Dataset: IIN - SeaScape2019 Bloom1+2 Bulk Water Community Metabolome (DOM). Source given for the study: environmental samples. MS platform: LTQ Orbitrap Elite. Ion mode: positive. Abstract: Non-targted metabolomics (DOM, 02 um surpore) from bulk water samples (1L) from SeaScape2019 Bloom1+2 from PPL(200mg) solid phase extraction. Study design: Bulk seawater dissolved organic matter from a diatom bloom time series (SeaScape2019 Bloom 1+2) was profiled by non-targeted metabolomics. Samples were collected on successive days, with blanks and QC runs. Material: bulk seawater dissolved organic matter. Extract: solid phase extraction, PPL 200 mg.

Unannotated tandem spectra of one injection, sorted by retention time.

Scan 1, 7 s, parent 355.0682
- 355.069 (773)
- 339.040 (37)
- 305.000 (79)
- 303.020 (529)
- 286.988 (214)
- 285.009 (727)
- 270.854 (24)
- 268.977 (379)
- 248.070 (23)
- 243.078 (23)
- 114.074 (70)
- 109.068 (60)
- 93.037 (20)
- 91.057 (999)
- 84.101 (19)
- 82.978 (20)
- 81.020 (20)
- 73.047 (43)
- 69.893 (18)
- 59.071 (18)

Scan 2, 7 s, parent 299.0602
- 281.156 (999)
- 272.870 (572)
- 271.137 (871)
- 229.122 (595)
- 215.784 (557)
- 211.150 (728)
- 211.111 (561)
- 155.072 (555)
- 137.995 (516)
- 133.066 (475)
- 121.102 (982)
- 117.091 (577)
- 103.076 (566)
- 95.085 (695)
- 85.101 (603)
- 84.090 (551)
- 83.909 (518)
- 71.086 (857)
- 54.966 (580)

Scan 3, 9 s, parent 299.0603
- 281.155 (999)
- 262.834 (343)
- 253.197 (313)
- 253.160 (526)
- 239.145 (475)
- 239.105 (536)
- 229.120 (395)
- 211.112 (473)
- 205.084 (338)
- 140.044 (321)
- 134.112 (309)
- 128.983 (350)
- 128.880 (383)
- 117.092 (739)
- 109.102 (486)
- 103.075 (770)
- 83.085 (557)
- 71.085 (442)
- 56.016 (291)
- 52.944 (276)

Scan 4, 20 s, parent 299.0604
- 281.154 (924)
- 276.975 (412)
- 271.171 (500)
- 253.194 (482)
- 253.160 (433)
- 243.138 (473)
- 233.094 (472)
- 227.028 (418)
- 225.128 (453)
- 205.230 (436)
- 200.091 (450)
- 139.158 (436)
- 138.041 (416)
- 135.117 (432)
- 118.895 (429)
- 117.091 (861)
- 103.075 (532)
- 97.064 (508)
- 94.105 (386)
- 83.869 (485)
- 83.085 (426)
- 71.085 (999)

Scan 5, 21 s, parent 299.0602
- 271.168 (701)
- 271.132 (565)
- 263.143 (399)
- 253.194 (999)
- 211.148 (459)
- 165.890 (456)
- 159.034 (587)
- 149.132 (348)
- 147.080 (653)
- 139.070 (375)
- 138.997 (356)
- 136.073 (406)
- 133.132 (383)
- 131.107 (427)
- 122.072 (352)
- 121.102 (652)
- 117.091 (740)
- 109.101 (620)
- 103.075 (611)
- 97.101 (365)
- 83.085 (408)
- 78.099 (337)
- 78.075 (350)
- 74.951 (358)
- 73.092 (371)
- 71.085 (673)
- 57.070 (327)

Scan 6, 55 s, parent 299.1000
- 299.097 (999)
- 281.085 (21)
- 271.101 (115)
- 254.074 (11)
- 253.090 (12)
- 235.079 (14)
- 233.139 (23)
- 205.145 (28)
- 188.118 (24)
- 167.092 (11)
- 163.097 (11)
- 150.066 (18)
- 150.038 (13)
- 140.081 (9)
- 133.011 (10)
- 124.077 (21)
- 123.074 (61)
- 123.067 (10)
- 122.071 (712)

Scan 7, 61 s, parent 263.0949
- 263.093 (999)
- 235.119 (13)
- 231.125 (6)
- 222.123 (7)
- 165.077 (19)
- 142.086 (10)
- 137.082 (7)
- 130.049 (10)
- 122.071 (14)

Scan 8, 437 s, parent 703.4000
- 703.397 (999)
- 290.165 (8)
- 257.871 (7)
- 124.856 (7)

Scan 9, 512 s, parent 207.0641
- 207.065 (439)
- 149.023 (999)

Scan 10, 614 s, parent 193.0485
- 193.049 (999)
- 149.023 (286)

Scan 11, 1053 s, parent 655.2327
- 627.278 (139)
- 596.263 (112)
- 595.255 (264)
- 581.237 (57)
- 569.167 (115)
- 539.188 (146)
- 471.164 (71)
- 441.150 (65)
- 427.137 (189)
- 403.174 (732)
- 403.133 (165)
- 389.156 (69)
- 385.091 (221)
- 383.111 (64)
- 373.161 (108)
- 341.067 (139)
- 305.099 (671)
- 305.063 (204)
- 293.138 (65)
- 267.111 (57)
- 261.112 (115)
- 255.087 (60)
- 240.125 (55)
- 235.095 (179)
- 217.085 (306)
- 207.065 (97)
- 199.075 (233)
- 193.049 (409)
- 189.055 (87)
- 185.080 (107)
- 149.023 (999)
- 143.033 (45)
- 69.070 (168)

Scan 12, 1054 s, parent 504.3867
- 504.391 (999)
- 341.267 (14)
- 313.272 (12)

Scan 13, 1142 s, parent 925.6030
- 925.606 (999)
- 854.592 (42)
- 853.580 (148)
- 507.068 (17)
- 472.754 (19)
- 435.459 (26)
- 399.756 (20)
- 394.167 (17)
- 379.107 (20)
- 303.953 (19)
- 293.966 (18)
- 211.972 (19)
- 195.964 (18)
- 149.153 (18)
- 133.151 (18)

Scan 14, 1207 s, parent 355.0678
- 355.070 (687)
- 339.038 (15)
- 337.215 (11)
- 337.181 (12)
- 304.998 (36)
- 303.019 (431)
- 299.128 (12)
- 286.988 (239)
- 285.009 (643)
- 268.977 (301)
- 266.998 (16)
- 211.096 (13)
- 151.075 (18)
- 149.023 (50)
- 131.087 (11)
- 121.101 (11)
- 117.054 (27)
- 114.073 (116)
- 109.067 (39)
- 95.085 (13)
- 93.036 (42)
- 91.057 (999)
- 79.021 (11)
- 73.046 (60)
- 71.085 (19)

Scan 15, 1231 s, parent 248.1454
- 248.145 (999)
- 233.096 (6)
- 225.044 (7)

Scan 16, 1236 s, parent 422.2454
- 422.246 (999)
- 407.224 (12)
- 404.304 (9)
- 366.184 (13)
- 316.167 (5)
- 256.133 (30)
- 249.127 (498)
- 248.115 (13)
- 247.111 (7)
- 235.111 (6)
- 230.103 (5)
- 223.117 (73)
- 221.132 (52)
- 191.090 (7)
- 186.127 (24)
- 163.096 (46)
- 161.080 (8)
- 158.096 (7)
- 135.064 (12)
- 133.085 (12)
- 117.054 (232)
- 109.100 (5)
- 103.038 (7)
- 89.059 (15)
- 87.044 (9)
- 85.101 (22)
- 71.085 (22)
- 59.049 (9)
- 57.069 (11)

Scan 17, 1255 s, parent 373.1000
- 357.066 (558)
- 341.113 (21)
- 341.040 (22)
- 317.211 (22)
- 312.094 (25)
- 306.996 (56)
- 305.018 (373)
- 304.019 (83)
- 303.019 (98)
- 301.058 (168)
- 299.059 (48)
- 288.986 (216)
- 287.988 (25)
- 287.007 (581)
- 286.008 (93)
- 285.009 (141)
- 274.843 (21)
- 270.975 (278)
- 268.979 (46)
- 235.213 (20)
- 231.950 (21)
- 229.059 (22)
- 204.194 (25)
- 169.051 (35)
- 167.055 (69)
- 116.070 (25)
- 114.073 (102)
- 109.067 (56)
- 93.060 (23)
- 93.054 (154)
- 93.036 (35)
- 92.061 (21)
- 92.056 (65)
- 91.057 (999)
- 73.047 (23)

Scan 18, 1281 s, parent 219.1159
- 219.117 (999)
- 209.038 (6)
- 204.093 (6)
- 203.142 (7)
- 201.127 (10)
- 201.090 (7)
- 177.128 (9)
- 177.091 (6)
- 173.096 (7)
- 163.111 (6)
- 159.117 (10)
- 159.081 (5)
- 135.117 (5)
- 119.085 (5)

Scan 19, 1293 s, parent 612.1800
- 420.992 (239)
- 419.995 (62)
- 418.995 (66)
- 417.033 (105)
- 375.078 (240)
- 374.081 (94)
- 373.079 (131)
- 357.067 (999)
- 356.070 (415)
- 355.069 (592)
- 346.973 (89)
- 345.977 (47)
- 344.976 (62)
- 305.019 (104)
- 304.020 (68)
- 303.020 (143)
- 301.059 (349)
- 300.062 (202)
- 299.061 (446)
- 288.986 (68)
- 287.010 (150)
- 286.009 (93)
- 285.009 (224)
- 270.975 (87)
- 268.977 (99)
- 241.092 (271)
- 240.095 (201)
- 239.095 (591)
- 221.084 (87)
- 169.051 (67)
- 168.056 (49)
- 167.055 (370)
- 149.045 (85)
- 114.073 (82)
- 93.054 (55)
- 91.057 (489)

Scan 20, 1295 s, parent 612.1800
- 420.992 (215)
- 419.995 (64)
- 418.994 (77)
- 417.035 (92)
- 375.078 (210)
- 374.081 (84)
- 373.079 (125)
- 357.067 (999)
- 356.070 (385)
- 355.069 (586)
- 346.974 (91)
- 344.975 (50)
- 305.019 (107)
- 304.020 (56)
- 303.020 (136)
- 301.059 (334)
- 300.061 (180)
- 299.061 (410)
- 288.985 (59)
- 287.011 (133)
- 286.988 (39)
- 286.009 (75)
- 285.009 (189)
- 270.975 (60)
- 268.978 (76)
- 241.091 (254)
- 240.095 (187)
- 239.094 (590)
- 221.084 (66)
- 169.052 (75)
- 168.055 (60)
- 167.055 (342)
- 149.044 (69)
- 114.073 (79)
- 93.054 (39)
- 91.057 (482)

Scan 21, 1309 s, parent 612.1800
- 420.993 (207)
- 419.992 (47)
- 418.994 (78)
- 417.033 (87)
- 375.078 (218)
- 374.081 (73)
- 373.079 (142)
- 357.067 (999)
- 356.069 (336)
- 355.069 (590)
- 346.973 (93)
- 344.976 (53)
- 305.018 (109)
- 304.019 (48)
- 303.020 (118)
- 301.059 (347)
- 300.061 (164)
- 299.061 (352)
- 288.986 (61)
- 287.010 (127)
- 286.987 (37)
- 286.009 (80)
- 285.009 (177)
- 270.974 (60)
- 268.977 (82)
- 241.091 (224)
- 240.095 (161)
- 239.094 (559)
- 221.083 (64)
- 169.051 (69)
- 168.056 (49)
- 167.055 (321)
- 149.045 (59)
- 114.073 (59)
- 93.054 (41)
- 91.057 (442)

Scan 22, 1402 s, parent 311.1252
- 311.125 (850)
- 237.112 (13)
- 183.965 (27)
- 160.949 (84)
- 142.938 (999)

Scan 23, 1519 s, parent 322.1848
- 293.899 (213)
- 285.241 (72)
- 275.888 (288)
- 270.882 (178)
- 252.872 (999)
- 249.909 (115)
- 231.902 (67)
- 226.893 (347)
- 222.944 (134)
- 221.915 (198)
- 209.164 (134)
- 203.090 (73)
- 157.049 (411)
- 81.986 (67)
